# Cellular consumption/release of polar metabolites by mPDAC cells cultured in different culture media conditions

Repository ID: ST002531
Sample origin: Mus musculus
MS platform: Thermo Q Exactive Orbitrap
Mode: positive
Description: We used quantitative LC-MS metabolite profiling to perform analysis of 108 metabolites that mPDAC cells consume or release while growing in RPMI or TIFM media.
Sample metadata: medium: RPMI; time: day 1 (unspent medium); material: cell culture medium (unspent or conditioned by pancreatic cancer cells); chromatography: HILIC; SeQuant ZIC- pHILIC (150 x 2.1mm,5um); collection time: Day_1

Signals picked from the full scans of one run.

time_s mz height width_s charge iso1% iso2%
150 205.147 2.7e5 7 - - -
150 302.148 2.4e5 11 - - -
150 279.145 2.3e5 7 - - -
150 185.129 2.2e5 63 - - -
150 712.578 2.0e5 17 - - -
150 174.113 1.8e5 13 - - -
150 121.097 1.7e5 7 - - -
150 202.087 1.6e5 7 - - -
150 306.182 1.5e5 13 - - -
150 177.113 1.4e5 6 - - -
150 201.160 1.2e5 11 - - -
150 234.134 1.1e5 8 - - -
150 320.207 1.1e5 5 - - -
150 231.124 9.8e4 11 - - -
150 250.165 9.1e4 7 - - -
150 102.128 7.2e4 33 - - -
152 184.061 5.1e5 10 - - -
152 280.166 5.0e5 11 1 10 -
152 739.606 1.9e5 18 - - -
152 423.426 1.2e5 19 - - -
152 196.097 9.8e4 11 - - -
152 366.400 7.4e4 18 - - -
152 358.208 5.8e4 7 - - -
153 683.544 2.2e5 26 1 37 -
153 149.119 2.0e5 16 - - -
153 169.134 2.0e5 20 - - -
153 204.124 1.9e5 19 - - -
153 159.559 1.1e5 7 - - -
153 372.348 1.1e5 30 - - -
153 619.528 8.8e4 24 - - -
154 188.129 1.7e5 18 - - -
154 342.203 1.1e5 20 - - -
154 247.167 8.2e4 19 - - -
154 166.050 8.2e4 14 - - -
154 244.119 6.9e4 21 - - -
154 200.129 6.8e4 19 - - -
154 378.072 4.6e4 6 - - -
155 188.121 3.0e5 14 - - -
155 356.373 8.1e4 27 - - -
155 270.316 7.6e4 24 - - -
155 213.124 6.9e4 21 - - -
155 727.632 4.6e4 7 - - -
156 114.092 4.5e5 14 - - -
156 234.078 3.8e5 42 - - -
156 190.128 3.3e5 19 - - -
156 382.302 2.7e5 25 - - -
156 158.082 1.5e5 22 - - -
156 137.091 1.2e5 25 - - -
156 267.146 1.2e5 11 - - -
156 150.113 9.1e4 46 - - -
156 214.159 7.8e4 16 - - -
156 147.064 7.5e4 7 - - -
156 360.181 5.6e4 6 - - -
156 144.048 5.6e4 11 - - -
156 213.114 4.7e4 8 - - -
158 160.097 1.1e5 44 - - -
158 177.070 8.5e4 47 - - -
158 201.088 5.8e4 39 - - -
158 224.129 5.4e4 14 - - -
158 103.087 5.1e4 38 - - -
158 106.046 4.4e4 33 - - -
159 332.332 4.0e5 74 - - -
160 227.176 2.6e5 18 - - -
160 191.111 2.1e5 47 - - -
160 127.087 1.8e5 33 - - -
160 314.181 5.3e4 17 - - -
161 152.111 5.3e5 18 - - -
161 335.358 1.8e5 31 - - -
161 184.097 8.1e4 19 - - -
161 212.106 7.9e4 19 - - -
161 322.911 6.6e4 50 - - -
161 208.064 5.6e4 13 - - -
162 113.071 2.9e5 39 - - -
162 189.124 8.1e4 25 - - -
162 147.081 7.1e4 36 - - -
162 245.150 6.3e4 42 - - -
162 235.118 5.7e4 18 - - -
162 171.121 4.3e4 35 - - -
164 125.071 3.2e5 37 - - -
164 120.102 2.7e5 61 - - -
164 172.097 1.6e5 28 - - -
164 134.072 6.5e4 11 - - -
164 170.129 5.8e4 33 - - -
164 159.565 5.7e4 6 - - -
164 130.062 5.7e4 30 - - -
164 139.051 5.6e4 51 - - -
164 106.077 5.1e4 17 - - -
165 105.074 2.7e5 47 - - -
165 136.043 2.1e5 48 - - -
165 252.145 6.7e4 24 - - -
165 138.092 6.3e4 29 - - -
166 133.076 7.4e4 17 - - -
166 242.285 5.2e4 23 - - -
166 132.066 5.0e4 56 - - -
166 144.102 4.5e4 50 - - -
167 203.184 1.9e5 49 - - -
167 142.117 4.8e4 41 - - -
168 154.045 9.9e4 51 - - -
168 139.018 7.9e4 47 - - -
168 221.101 5.9e4 15 - - -
168 202.108 4.4e4 33 - - -
170 180.125 1.4e5 16 - - -
170 138.067 4.5e4 16 - - -
171 413.108 1.0e5 16 - - -
171 104.074 6.7e4 7 - - -
171 212.106 5.8e4 8 - - -
171 309.153 5.3e4 7 - - -
172 141.079 3.9e5 17 - - -
172 311.130 3.3e5 17 - - -
172 355.064 1.0e5 17 - - -
172 214.253 7.7e4 29 - - -
172 134.082 6.6e4 35 - - -
172 206.139 5.9e4 19 - - -
172 159.559 4.9e4 6 - - -
172 245.195 4.7e4 10 - - -
172 638.248 4.6e4 16 - - -
173 308.131 5.8e5 15 - - -
173 112.087 1.0e5 62 - - -
173 146.111 7.3e4 33 - - -
174 310.132 1.4e5 17 1 28 -
174 143.155 9.3e4 50 - - -
174 400.888 9.1e4 44 - - -
176 175.087 6.7e4 15 - - -
176 220.150 5.2e4 13 - - -
177 208.155 7.4e4 21 - - -
178 294.207 8.6e4 30 - - -
179 148.118 7.1e4 42 - - -
182 149.102 2.1e5 19 - - -
182 175.109 1.2e5 19 - - -
182 413.267 4.4e4 48 - - -
183 196.070 1.2e5 23 - - -
187 472.442 6.6e4 11 - - -
187 212.106 5.0e4 10 - - -
187 742.638 4.8e4 19 - - -
187 687.577 4.7e4 7 - - -
188 438.437 1.5e5 10 - - -
188 715.609 5.5e4 10 - - -
190 405.200 4.5e4 53 - - -
191 174.088 5.3e4 56 - - -
191 420.426 4.3e4 17 - - -
199 120.056 4.4e4 39 - - -
201 520.510 1.3e5 24 1 39 -
201 238.200 5.1e4 23 - - -
202 700.627 2.4e5 35 1 52 -
202 630.619 6.8e4 18 - - -
202 842.712 5.7e4 10 - - -
202 86.097 5.3e4 38 - - -
202 167.101 4.4e4 34 - - -
205 540.537 4.4e4 41 - - -
206 452.396 5.2e4 56 - - -
206 330.203 4.6e4 29 - - -
208 180.160 2.9e5 151 - - -
208 92.062 1.7e5 7 - - -
208 230.176 1.4e5 6 - - -
208 212.165 1.1e5 6 - - -
208 496.422 4.7e4 25 - - -
210 163.133 5.8e5 266 1 8 -
210 304.301 5.2e5 57 1 25 -
210 91.113 2.4e5 18 - - -
210 262.144 2.1e5 17 1 23 -
211 180.125 4.5e5 6 - - -
211 188.128 4.0e5 6 - - -
211 205.147 3.8e5 6 - - -
211 306.182 3.5e5 8 - - -
211 216.160 3.1e5 7 - - -
211 109.124 3.0e5 18 - - -
211 302.197 2.7e5 8 - - -
211 284.332 2.4e5 21 - - -
211 237.124 2.1e5 5 - - -
211 138.095 1.8e5 10 - - -
211 210.088 1.5e5 17 - - -
211 374.172 1.5e5 7 - - -
211 170.082 1.4e5 10 - - -
211 206.139 1.3e5 7 - - -
211 201.113 1.2e5 13 - - -
211 159.113 1.1e5 10 - - -
211 231.124 1.1e5 13 - - -
211 290.270 1.0e5 32 - - -
211 250.988 9.3e4 30 - - -
212 261.122 5.8e5 103 - - -
212 127.087 5.3e5 7 - - -
212 162.114 4.7e5 6 - - -
212 246.134 4.3e5 8 - - -
212 413.108 4.0e5 7 - - -
212 159.561 3.9e5 7 - - -
212 220.150 3.9e5 6 - - -
212 247.167 3.1e5 6 - - -
212 208.155 3.1e5 7 - - -
212 79.042 3.0e5 6 - - -
212 165.106 3.0e5 7 - - -
212 311.139 2.4e5 6 - - -
212 662.508 2.4e5 8 - - -
212 80.050 2.4e5 7 - - -
212 194.081 2.3e5 7 - - -
212 154.123 2.2e5 11 - - -
212 246.171 2.2e5 6 - - -
212 100.076 2.0e5 8 - - -
212 159.503 2.0e5 6 - - -
212 193.092 1.9e5 6 - - -
212 553.952 1.8e5 8 - - -
212 304.371 1.8e5 14 - - -
212 341.047 1.8e5 7 - - -
212 162.562 1.8e5 7 - - -
212 469.810 1.7e5 8 - - -
212 187.145 1.7e5 7 - - -
212 274.202 1.6e5 7 - - -
212 332.150 1.6e5 8 - - -
212 208.064 1.6e5 5 - - -
212 212.129 1.6e5 10 - - -
212 294.448 1.5e5 6 - - -
212 865.331 1.5e5 10 - - -
212 155.107 1.5e5 8 - - -
212 225.124 1.5e5 10 - - -
212 256.782 1.5e5 7 - - -
212 133.073 1.5e5 7 - - -
212 128.709 1.5e5 6 - - -
212 293.157 1.4e5 7 - - -
212 218.139 1.4e5 6 - - -
212 320.208 1.4e5 7 - - -
212 342.203 1.3e5 43 - - -
212 192.273 1.2e5 7 - - -
212 104.427 1.2e5 6 - - -
212 242.158 1.2e5 22 - - -
212 259.191 1.2e5 27 - - -
212 189.149 1.1e5 23 - - -
212 130.864 1.1e5 6 - - -
212 152.945 1.1e5 6 - - -
212 158.610 1.1e5 6 - - -
212 283.123 1.1e5 8 - - -
212 206.176 1.0e5 8 - - -
212 173.129 1.0e5 10 - - -
212 117.066 1.0e5 12 - - -
212 307.128 9.7e4 8 - - -
212 74.852 9.7e4 7 - - -
212 221.101 9.7e4 8 - - -
212 179.066 9.6e4 10 - - -
212 77.282 9.6e4 7 - - -
212 173.115 9.1e4 8 - - -
212 119.328 8.5e4 10 - - -
213 102.093 5.1e5 6 - - -
213 310.132 4.9e5 8 - - -
213 84.059 4.3e5 5 - - -
213 152.071 4.2e5 6 - - -
213 170.093 3.8e5 10 - - -
213 246.156 3.7e5 8 - - -
213 127.069 3.3e5 7 - - -
213 173.102 3.0e5 6 - - -
213 135.549 3.0e5 7 - - -
213 85.066 3.0e5 7 - - -
213 204.123 2.8e5 12 - - -
213 314.181 2.6e5 6 - - -
213 206.058 2.6e5 5 - - -
213 119.090 2.5e5 14 - - -
213 865.301 2.4e5 11 - - -
213 215.100 2.4e5 7 - - -
213 174.113 2.2e5 11 - - -
213 276.181 1.9e5 7 - - -
213 424.000 1.9e5 6 - - -
213 250.889 1.7e5 5 - - -
213 168.776 1.6e5 7 - - -
213 149.338 1.6e5 6 - - -
213 211.111 1.6e5 6 - - -
213 142.520 1.6e5 6 - - -
213 350.416 1.6e5 7 - - -
213 184.731 1.5e5 7 - - -
213 202.108 1.5e5 10 - - -
213 523.469 1.5e5 6 - - -
213 216.328 1.5e5 7 - - -
213 202.144 1.5e5 6 - - -
213 136.105 1.4e5 7 - - -
213 132.102 1.4e5 10 - - -
213 235.119 1.4e5 7 - - -
213 89.071 1.4e5 8 - - -
213 92.482 1.3e5 6 - - -
213 125.921 1.3e5 8 - - -
213 228.124 1.3e5 23 - - -
213 104.107 1.3e5 17 - - -
213 121.251 1.3e5 7 - - -
213 245.197 1.2e5 10 - - -
213 506.437 1.2e5 7 - - -
213 197.556 1.2e5 6 - - -
213 138.067 1.2e5 6 - - -
213 187.061 1.2e5 7 - - -
213 221.041 1.1e5 6 - - -
213 115.618 1.1e5 8 - - -
213 246.243 1.1e5 19 - - -
213 301.948 1.1e5 8 - - -
213 384.587 1.0e5 8 - - -
213 165.625 1.0e5 6 - - -
213 199.108 9.6e4 16 - - -
213 191.165 9.6e4 10 - - -
213 211.170 9.5e4 12 - - -
213 512.417 9.5e4 12 - - -
213 312.404 9.2e4 8 - - -
213 138.092 9.1e4 17 - - -
213 107.608 9.1e4 7 - - -
213 79.115 7.9e4 6 - - -
213 408.369 7.7e4 28 - - -
214 280.166 4.8e5 14 - - -
214 174.117 2.7e5 7 - - -
214 92.089 2.7e5 8 - - -
214 166.109 2.4e5 12 - - -
214 638.257 2.3e5 6 - - -
214 176.113 2.2e5 10 - - -
214 228.269 2.1e5 20 - - -
214 180.066 1.7e5 6 - - -
214 283.166 1.6e5 12 - - -
214 196.092 1.3e5 10 - - -
214 159.622 1.3e5 6 - - -
214 119.072 1.3e5 10 - - -
214 140.071 1.2e5 10 - - -
214 586.862 1.1e5 8 - - -
214 211.764 9.5e4 8 - - -
214 188.495 8.9e4 5 - - -
214 424.010 8.8e4 8 - - -
214 97.533 7.3e4 7 - - -
216 144.066 2.8e5 18 - - -
216 195.067 2.2e5 10 - - -
216 184.109 1.3e5 8 - - -
216 200.084 1.1e5 5 - - -
216 199.145 7.0e4 18 - - -
217 302.148 1.2e5 98 - - -
217 191.092 1.2e5 8 - - -
217 125.108 4.9e4 7 - - -
218 237.912 1.4e5 12 - - -
218 162.096 8.3e4 13 - - -
218 281.170 5.9e4 13 - - -
218 187.108 5.4e4 10 - - -
219 233.915 6.6e5 11 1 7 80
219 130.098 3.9e5 113 - - -
219 209.122 8.9e4 8 - - -
219 546.402 7.7e4 17 - - -
219 796.680 7.3e4 11 - - -
219 194.049 6.6e4 8 - - -
219 388.343 5.8e4 25 - - -
219 386.327 5.4e4 6 - - -
219 212.150 5.0e4 22 - - -
219 222.113 4.3e4 23 - - -
220 103.956 3.1e5 8 - - -
220 105.954 1.4e5 18 - - -
220 130.967 8.6e4 13 - - -
220 147.081 8.2e4 5 - - -
220 390.322 7.9e4 10 - - -
220 260.128 5.9e4 15 - - -
220 570.458 5.0e4 22 - - -
220 154.087 4.5e4 27 - - -
220 132.066 4.5e4 21 - - -
220 278.248 4.4e4 25 - - -
220 203.114 4.4e4 7 - - -
222 315.113 2.0e5 12 - - -
222 276.145 1.9e5 22 - - -
222 134.081 1.8e5 13 - - -
222 174.105 1.3e5 10 - - -
222 232.155 1.0e5 8 - - -
222 399.028 8.3e4 15 - - -
222 145.980 6.3e4 12 - - -
222 142.087 6.2e4 25 - - -
222 149.083 5.3e4 8 - - -
222 376.343 5.1e4 42 - - -
222 132.965 4.6e4 13 - - -
222 214.144 4.6e4 10 - - -
222 238.156 4.5e4 18 - - -
223 247.108 2.4e5 11 - - -
223 424.085 4.6e4 7 - - -
223 197.104 4.5e4 10 - - -
224 220.064 1.8e5 12 - - -
224 142.123 6.0e4 23 - - -
226 146.102 1.7e5 12 - - -
226 170.118 1.4e5 16 - - -
226 253.129 9.8e4 12 - - -
228 188.129 2.4e5 13 - - -
228 151.053 1.0e5 13 - - -
228 342.172 5.3e4 12 - - -
228 188.092 4.6e4 18 - - -
229 148.043 3.1e5 11 - - -
229 147.077 1.9e5 24 - - -
229 270.155 1.8e5 13 1 14 -
229 132.075 5.4e4 10 - - -
229 155.091 4.8e4 10 - - -
230 86.097 4.8e4 19 - - -
234 252.110 1.5e5 16 - - -
234 140.048 4.7e4 13 - - -
234 224.134 4.5e4 13 - - -
235 187.112 9.8e4 13 - - -
236 207.107 1.4e5 15 - - -
236 133.107 9.4e4 13 - - -
236 226.076 6.2e4 7 - - -
236 104.075 4.8e4 17 - - -
236 176.038 4.5e4 13 - - -
239 159.086 1.1e5 10 - - -
239 159.562 1.0e5 8 - - -
239 136.062 4.8e4 23 - - -
240 158.093 3.2e5 152 - - -
240 180.124 1.7e5 12 - - -
240 282.192 1.7e5 23 - - -
240 208.109 5.0e4 16 - - -
240 325.228 4.9e4 17 - - -
240 540.448 4.8e4 33 - - -
241 244.168 1.2e5 14 - - -
241 590.427 6.9e4 19 - - -
